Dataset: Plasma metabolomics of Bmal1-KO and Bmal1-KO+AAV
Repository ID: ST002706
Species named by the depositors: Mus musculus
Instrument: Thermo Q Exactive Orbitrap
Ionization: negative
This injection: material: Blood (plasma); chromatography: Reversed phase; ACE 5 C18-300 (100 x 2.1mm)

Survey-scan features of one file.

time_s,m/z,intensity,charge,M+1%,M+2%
291,207.931,1.1e5,-,-,-
291,210.038,1.5e5,-,-,-
292,317.098,5.1e5,1,14,-
292,190.928,2.4e5,-,-,-
292,263.043,6.0e5,1,10,-
292,111.020,1.3e5,1,3,-
293,341.059,1.5e5,1,14,-
293,265.040,2.0e5,-,-,-
293,150.983,1.0e5,-,-,-
297,215.009,1.7e5,1,9,5
297,90.027,1.4e5,-,-,-
297,198.936,1.4e5,-,-,-
299,211.072,1.7e5,1,9,-
301,199.072,1.4e5,1,10,2
303,96.960,1.2e5,-,-,-
304,217.119,1.3e5,-,-,-
307,199.022,1.9e5,1,7,-
307,87.045,1.0e5,1,6,-
308,96.960,1.2e5,-,-,-
308,197.049,1.2e5,-,-,-
309,96.969,1.3e5,-,-,-
315,96.960,1.0e5,-,-,-
319,96.960,1.1e5,-,-,-
320,229.069,1.5e5,-,-,-
320,257.100,1.6e5,1,12,-
321,185.043,6.9e5,1,7,-
322,197.056,1.1e5,1,9,-
323,96.960,1.1e5,-,-,-
326,96.960,1.1e5,-,-,-
332,96.960,1.0e5,-,-,-
334,96.960,1.1e5,-,-,-
342,96.960,1.1e5,-,-,-
345,185.043,3.1e5,1,7,-
345,96.969,1.1e5,-,-,-
346,90.027,1.3e5,-,-,-
347,96.960,1.0e5,-,-,-
348,197.056,1.3e5,1,10,-
350,177.076,6.9e5,1,8,1
350,235.082,3.3e5,1,10,-
352,90.027,1.3e5,-,-,-
355,202.072,1.0e5,1,10,-
356,138.056,1.2e5,1,9,-
357,242.943,1.1e5,-,-,-
357,90.027,1.3e5,-,-,-
360,90.027,1.3e5,-,-,-
360,286.093,2.1e5,1,14,-
360,185.043,5.4e5,1,7,1
361,145.050,1.4e5,1,6,-
362,273.145,1.1e5,1,12,-
362,102.956,8.3e5,-,-,-
362,92.927,4.5e5,-,-,-
362,94.925,3.1e5,-,-,-
362,104.953,2.9e5,-,-,-
362,215.032,2.1e5,-,-,-
362,128.959,2.0e5,-,-,-
362,248.960,1.6e5,-,-,-
362,218.996,3.0e5,-,-,-
364,188.092,4.4e5,1,10,-
365,87.045,1.1e5,-,-,-
365,267.073,5.3e5,1,10,-
366,253.082,5.5e5,1,11,1
366,199.024,2.2e5,1,9,-
366,267.095,1.7e5,1,11,-
366,268.049,1.4e5,1,12,5
367,90.027,1.2e5,-,-,-
369,197.056,6.5e5,1,8,1
369,129.019,1.4e5,1,8,-
369,392.059,2.5e5,1,17,3
369,248.005,1.7e5,1,10,8
369,201.038,1.0e5,-,-,-
370,204.981,4.6e5,-,-,-
371,90.027,1.2e5,-,-,-
371,201.051,1.1e5,1,7,-
372,303.083,1.3e5,1,13,-
372,215.103,1.1e5,1,11,-
372,257.078,2.4e5,1,11,3
373,208.064,1.3e5,-,-,-
373,351.119,1.2e5,1,18,-
374,283.068,5.4e5,1,13,5
374,218.996,1.5e5,1,9,-
374,71.049,1.5e5,1,3,-
375,229.069,4.0e5,-,-,-
375,175.014,2.4e5,1,7,-
375,253.030,3.6e5,-,-,-
375,247.013,1.2e5,1,11,-
375,202.033,1.8e5,1,6,-
376,87.045,4.4e5,1,6,-
377,128.035,6.4e5,1,5,-
377,188.092,2.6e5,1,8,-
377,326.051,3.0e5,1,16,-
377,244.025,2.7e5,1,9,5
377,343.161,1.3e5,1,17,-
379,199.022,1.5e5,1,9,-
379,276.085,1.5e5,-,-,-
379,88.003,1.4e5,-,-,-
380,257.077,1.8e5,1,12,-
380,87.008,3.8e5,-,-,-
380,299.067,1.8e5,-,-,-
380,218.012,1.5e5,-,-,-
380,181.036,1.0e5,-,-,-
